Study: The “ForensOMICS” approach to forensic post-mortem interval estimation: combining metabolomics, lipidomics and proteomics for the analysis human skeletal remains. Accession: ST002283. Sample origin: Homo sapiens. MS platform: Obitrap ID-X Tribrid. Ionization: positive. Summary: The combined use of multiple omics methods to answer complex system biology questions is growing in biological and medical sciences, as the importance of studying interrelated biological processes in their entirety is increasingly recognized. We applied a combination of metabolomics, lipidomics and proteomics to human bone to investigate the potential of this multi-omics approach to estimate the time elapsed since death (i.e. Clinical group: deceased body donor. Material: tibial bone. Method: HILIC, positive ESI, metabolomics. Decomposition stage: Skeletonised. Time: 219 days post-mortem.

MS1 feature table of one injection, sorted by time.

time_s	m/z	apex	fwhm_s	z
537	893.788	3.8e4	15	-
537	617.931	3.4e4	9	2
537	705.983	2.9e4	6	-
538	173.462	6.1e4	3	-
539	578.843	2.9e4	20	-
540	442.869	6.3e4	6	-
540	595.841	3.1e4	4	-
540	489.843	3.0e4	6	-
541	493.649	3.7e4	9	-
541	160.096	2.9e4	8	-
542	126.055	2.0e5	16	-
542	197.628	2.9e4	8	-
543	755.529	6.9e4	10	-
543	493.984	3.8e4	5	-
543	879.610	3.3e4	7	-
543	820.010	3.0e4	6	-
543	345.231	2.7e4	3	-
545	116.070	1.9e5	6	-
545	328.232	8.3e4	21	-
545	552.350	3.2e4	10	-
545	876.659	3.2e4	13	-
545	611.387	2.9e4	10	-
545	553.723	2.9e4	11	-
548	202.129	1.8e5	6	1
548	523.000	5.3e4	6	-
548	508.325	4.1e4	7	-
548	778.546	3.1e4	5	-
548	688.434	3.1e4	6	-
548	176.128	2.8e4	9	-
548	567.695	2.8e4	7	-
548	273.166	5.5e4	5	-
549	270.155	3.9e4	5	-
550	117.138	2.2e5	10	1
550	126.055	2.1e5	8	-
550	372.259	6.7e4	15	-
550	416.285	6.1e4	14	1
550	799.555	4.8e4	6	-
550	836.587	4.1e4	6	-
550	504.337	3.9e4	6	-
550	731.958	3.6e4	2	-
550	596.711	3.4e4	3	-
550	426.198	3.1e4	6	-
550	354.284	3.0e4	29	-
552	130.086	1.5e5	12	-
552	182.081	2.8e4	9	-
552	284.206	6.2e4	16	-
552	753.469	3.8e4	15	-
553	186.221	8.1e4	70	-
553	214.252	5.2e4	39	-
553	201.240	5.1e4	48	-
553	280.096	4.8e4	64	-
554	143.996	2.9e4	28	-
555	550.417	2.9e4	5	-
555	756.532	2.9e4	14	-
555	563.735	2.8e4	10	-
555	143.084	2.7e4	5	-
556	199.127	3.0e4	9	-
556	143.958	5.1e4	8	-
556	140.995	4.9e4	9	-
556	141.983	3.4e4	11	-
556	389.257	3.3e4	10	-
557	242.283	3.2e4	22	-
557	240.180	4.9e4	25	-
557	186.980	3.9e4	11	-
557	228.268	3.7e4	90	-
557	708.510	3.1e4	25	1
557	581.701	2.9e4	13	-
558	184.985	9.2e4	12	-
558	139.987	5.8e4	10	-
558	355.834	3.4e4	13	-
558	161.969	2.8e4	10	-
560	116.107	2.9e4	60	-
560	306.893	1.0e5	17	-
560	169.169	5.1e4	30	-
560	167.154	4.8e4	18	-
560	308.889	4.3e4	14	-
560	238.907	3.2e4	15	-
560	245.149	2.8e4	6	-
561	244.111	5.5e4	7	-
561	442.869	5.0e4	13	-
561	374.882	2.9e4	20	-
563	129.102	3.7e4	6	-
563	329.181	3.0e4	9	-
563	190.107	3.0e4	6	-
564	172.108	3.3e4	6	-
564	194.089	4.9e4	5	-
564	492.883	4.3e4	23	-
564	352.897	2.9e4	23	-
567	362.926	1.5e5	21	-
567	498.900	1.2e5	18	-
567	216.922	8.3e4	25	-
567	294.938	7.9e4	31	-
567	634.874	4.5e4	17	-
567	164.930	3.4e4	9	-
567	595.840	3.2e4	5	-
567	621.840	3.2e4	23	-
568	424.896	4.4e4	23	-
569	566.887	6.9e4	14	-
569	197.627	4.4e4	15	-
569	321.152	3.7e4	6	-
570	327.089	6.6e4	7	-
570	133.133	5.9e4	44	-
570	420.885	4.2e4	19	-
570	488.871	3.9e4	11	-
570	470.331	2.7e4	14	-
571	430.913	1.8e5	19	-
571	158.964	1.7e5	15	-
571	395.077	3.8e4	6	-
571	527.854	2.8e4	28	-
571	283.126	1.9e5	6	1
571	615.955	1.9e5	5	-
571	747.532	1.6e5	34	2
571	667.477	1.6e5	3	2
571	623.451	1.4e5	5	-
571	733.517	1.4e5	4	-
571	527.401	1.4e5	5	2
571	836.085	9.6e4	2	-
571	143.565	9.0e4	6	-
571	535.399	8.9e4	3	2
571	756.031	8.4e4	5	-
571	557.412	8.4e4	6	2
571	130.049	8.4e4	7	-
571	142.599	8.2e4	3	-
571	712.005	7.9e4	13	2
571	777.542	7.2e4	5	2
571	643.404	7.0e4	6	-
571	772.612	6.2e4	3	-
571	577.743	6.0e4	3	3
571	775.482	5.9e4	3	2
571	904.691	5.6e4	3	-
571	437.235	5.5e4	7	-
571	821.568	5.1e4	4	-
571	567.360	5.1e4	4	-
571	353.868	4.9e4	57	-
571	491.373	4.9e4	7	-
571	592.418	4.8e4	4	-
571	554.058	4.5e4	4	-
571	479.308	4.5e4	3	-
571	508.658	4.4e4	4	-
571	132.102	4.3e4	7	-
571	753.972	4.3e4	7	-
571	816.638	4.1e4	4	-
571	481.261	4.1e4	5	-
571	992.744	4.0e4	11	-
571	640.535	4.0e4	5	-
571	496.420	3.5e4	4	-
571	184.122	3.4e4	2	-
571	436.399	3.4e4	7	-
571	422.383	3.2e4	14	-
571	596.712	3.1e4	9	-
571	299.257	2.9e4	7	-
571	217.129	2.8e4	4	-
571	552.481	2.7e4	7	-
572	227.100	2.0e5	5	-
572	211.105	2.0e5	6	1
572	725.519	2.0e5	10	2
572	571.427	1.9e5	8	2
572	520.331	1.9e5	3	-
572	187.045	1.5e5	4	-
572	769.545	1.5e5	3	1
572	564.357	1.4e5	3	-
572	549.415	1.3e5	6	2
572	652.410	1.3e5	2	-
572	689.490	1.3e5	6	2
572	601.438	1.3e5	3	2
572	645.966	1.2e5	2	-
572	791.558	1.2e5	4	2
572	608.384	1.1e5	5	-
572	579.425	1.1e5	4	2
572	813.571	1.1e5	2	2
572	305.108	1.0e5	6	-
572	173.461	9.8e4	4	-
572	696.436	7.8e4	3	1
572	537.675	7.7e4	2	3
572	665.417	7.2e4	2	2
572	393.209	7.2e4	4	-
572	349.183	7.0e4	7	-
572	552.351	6.9e4	3	-
572	621.391	6.9e4	4	-
572	616.457	6.8e4	7	-
572	709.444	6.5e4	6	2
572	860.664	6.2e4	6	-
572	577.365	5.7e4	4	-
572	323.019	5.6e4	5	-
572	797.496	5.6e4	4	2
572	305.156	5.6e4	20	-
572	687.430	5.4e4	6	2
572	582.036	5.3e4	5	-
572	731.456	5.2e4	2	2
572	857.596	5.2e4	5	2
572	101.071	5.2e4	4	-
572	548.727	4.9e4	5	-
572	371.227	4.7e4	3	-
572	741.465	4.7e4	3	-
572	964.712	4.6e4	3	-
572	336.164	4.5e4	3	-
572	702.862	4.4e4	9	-
572	274.104	4.4e4	3	-
572	198.119	4.2e4	7	-
572	740.463	4.0e4	4	-
